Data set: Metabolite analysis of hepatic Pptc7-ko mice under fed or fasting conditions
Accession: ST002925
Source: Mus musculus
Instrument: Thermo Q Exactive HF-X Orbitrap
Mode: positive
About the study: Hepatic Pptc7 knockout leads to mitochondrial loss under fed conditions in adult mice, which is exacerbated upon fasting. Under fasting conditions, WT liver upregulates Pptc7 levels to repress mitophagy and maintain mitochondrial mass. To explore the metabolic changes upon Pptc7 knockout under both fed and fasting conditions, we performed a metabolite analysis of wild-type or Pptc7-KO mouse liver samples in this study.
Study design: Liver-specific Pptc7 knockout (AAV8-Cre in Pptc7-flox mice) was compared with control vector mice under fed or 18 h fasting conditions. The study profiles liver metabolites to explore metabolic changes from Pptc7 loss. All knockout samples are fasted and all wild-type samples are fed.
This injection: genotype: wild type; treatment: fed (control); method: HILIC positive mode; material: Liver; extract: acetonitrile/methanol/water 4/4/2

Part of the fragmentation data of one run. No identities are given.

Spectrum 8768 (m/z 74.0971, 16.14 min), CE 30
1) peak_mz:56.0502 | h:21
2) peak_mz:57.0342 | h:11
3) peak_mz:57.0454 | h:2
4) peak_mz:70.0659 | h:1
5) peak_mz:74.0971 | h:100

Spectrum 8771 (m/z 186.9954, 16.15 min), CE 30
1) peak_mz:104.9928 | h:100

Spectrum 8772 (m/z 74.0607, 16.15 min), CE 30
1) peak_mz:56.0502 | h:100
2) peak_mz:57.0343 | h:51
3) peak_mz:57.0454 | h:8
4) peak_mz:70.0658 | h:5
5) peak_mz:74.0607 | h:82

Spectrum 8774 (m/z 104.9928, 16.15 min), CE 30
1) peak_mz:60.0815 | h:95
2) peak_mz:61.0849 | h:100

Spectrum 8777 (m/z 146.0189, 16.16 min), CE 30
1) peak_mz:57.0342 | h:97
2) peak_mz:70.9617 | h:49
3) peak_mz:83.0837 | h:42
4) peak_mz:86.0605 | h:55
5) peak_mz:87.0447 | h:100
6) peak_mz:93.9499 | h:48
7) peak_mz:109.1300 | h:48
8) peak_mz:114.8881 | h:57

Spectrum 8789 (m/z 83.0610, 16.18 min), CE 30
1) peak_mz:55.0550 | h:1
2) peak_mz:56.0502 | h:5
3) peak_mz:83.0610 | h:100

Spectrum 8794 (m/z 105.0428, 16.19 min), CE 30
1) peak_mz:59.0691 | h:78
2) peak_mz:60.0814 | h:84
3) peak_mz:61.0847 | h:100
4) peak_mz:72.0219 | h:79
5) peak_mz:100.0753 | h:75

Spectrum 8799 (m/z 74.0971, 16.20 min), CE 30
1) peak_mz:56.0502 | h:19
2) peak_mz:57.0342 | h:10
3) peak_mz:57.0455 | h:1
4) peak_mz:74.0971 | h:100

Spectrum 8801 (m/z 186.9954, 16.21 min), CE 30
1) peak_mz:104.9928 | h:100

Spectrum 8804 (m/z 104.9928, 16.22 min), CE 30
1) peak_mz:51.9297 | h:51
2) peak_mz:61.0849 | h:100
3) peak_mz:69.0897 | h:50
4) peak_mz:103.0549 | h:47

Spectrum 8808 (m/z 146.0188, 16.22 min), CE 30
1) peak_mz:56.0502 | h:59
2) peak_mz:57.0342 | h:62
3) peak_mz:86.0606 | h:69
4) peak_mz:87.0446 | h:100
5) peak_mz:114.9345 | h:59
6) peak_mz:121.1224 | h:54
7) peak_mz:122.1568 | h:59

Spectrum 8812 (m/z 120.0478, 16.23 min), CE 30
1) peak_mz:78.0011 | h:2
2) peak_mz:96.0117 | h:30
3) peak_mz:96.9957 | h:4
4) peak_mz:100.0219 | h:2
5) peak_mz:102.0374 | h:4
6) peak_mz:120.0479 | h:100

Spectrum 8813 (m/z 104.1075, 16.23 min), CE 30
1) peak_mz:58.0659 | h:14
2) peak_mz:60.0815 | h:30
3) peak_mz:104.1075 | h:100

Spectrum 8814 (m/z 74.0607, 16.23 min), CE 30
1) peak_mz:56.0502 | h:100
2) peak_mz:57.0342 | h:49
3) peak_mz:57.0455 | h:6
4) peak_mz:70.0658 | h:5
5) peak_mz:74.0607 | h:82

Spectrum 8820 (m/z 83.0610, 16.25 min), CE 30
1) peak_mz:55.0298 | h:1
2) peak_mz:55.0549 | h:1
3) peak_mz:56.0502 | h:5
4) peak_mz:83.0610 | h:100

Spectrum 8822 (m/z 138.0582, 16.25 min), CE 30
1) peak_mz:78.9853 | h:9
2) peak_mz:96.0117 | h:10
3) peak_mz:96.9957 | h:32
4) peak_mz:120.0115 | h:7
5) peak_mz:120.0479 | h:100
6) peak_mz:138.0552 | h:4

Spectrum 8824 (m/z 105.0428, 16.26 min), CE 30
1) peak_mz:60.0814 | h:100
2) peak_mz:61.0846 | h:74

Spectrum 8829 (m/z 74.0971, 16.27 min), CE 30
1) peak_mz:56.0502 | h:21
2) peak_mz:57.0342 | h:11
3) peak_mz:70.0657 | h:1
4) peak_mz:74.0971 | h:100

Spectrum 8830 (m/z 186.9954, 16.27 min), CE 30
1) peak_mz:104.9928 | h:100

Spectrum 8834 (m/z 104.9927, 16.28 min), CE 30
1) peak_mz:51.9031 | h:46
2) peak_mz:60.0816 | h:69
3) peak_mz:61.0849 | h:100
4) peak_mz:75.9191 | h:47

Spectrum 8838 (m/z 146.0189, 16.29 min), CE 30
1) peak_mz:57.0343 | h:92
2) peak_mz:87.0445 | h:100
3) peak_mz:128.0707 | h:67

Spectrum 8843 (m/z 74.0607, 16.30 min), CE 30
1) peak_mz:56.0503 | h:100
2) peak_mz:57.0343 | h:47
3) peak_mz:57.0455 | h:8
4) peak_mz:70.0658 | h:4
5) peak_mz:74.0607 | h:80

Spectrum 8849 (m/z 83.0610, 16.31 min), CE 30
1) peak_mz:55.0550 | h:1
2) peak_mz:56.0502 | h:4
3) peak_mz:83.0610 | h:100

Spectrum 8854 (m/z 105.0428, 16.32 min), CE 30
1) peak_mz:59.0690 | h:63
2) peak_mz:60.0815 | h:91
3) peak_mz:61.0848 | h:100
4) peak_mz:69.9745 | h:56
5) peak_mz:71.0652 | h:63
6) peak_mz:89.9035 | h:49

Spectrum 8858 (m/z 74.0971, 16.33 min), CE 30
1) peak_mz:56.0503 | h:21
2) peak_mz:57.0343 | h:10
3) peak_mz:57.0455 | h:1
4) peak_mz:70.0658 | h:1
5) peak_mz:74.0972 | h:100

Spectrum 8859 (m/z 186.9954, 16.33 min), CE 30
1) peak_mz:104.9928 | h:100

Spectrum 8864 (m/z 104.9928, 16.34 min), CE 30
1) peak_mz:53.9072 | h:48
2) peak_mz:55.9450 | h:45
3) peak_mz:61.0849 | h:100
4) peak_mz:64.0609 | h:51
5) peak_mz:104.9928 | h:66

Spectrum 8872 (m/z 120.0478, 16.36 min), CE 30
1) peak_mz:78.0012 | h:2
2) peak_mz:96.0117 | h:30
3) peak_mz:96.9957 | h:4
4) peak_mz:100.0219 | h:2
5) peak_mz:102.0375 | h:4
6) peak_mz:120.0479 | h:100

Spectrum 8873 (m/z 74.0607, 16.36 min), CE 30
1) peak_mz:56.0502 | h:100
2) peak_mz:57.0342 | h:50
3) peak_mz:57.0454 | h:7
4) peak_mz:74.0607 | h:81

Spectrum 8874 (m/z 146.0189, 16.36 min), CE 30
1) peak_mz:56.9537 | h:59
2) peak_mz:57.0342 | h:100
3) peak_mz:86.0609 | h:73
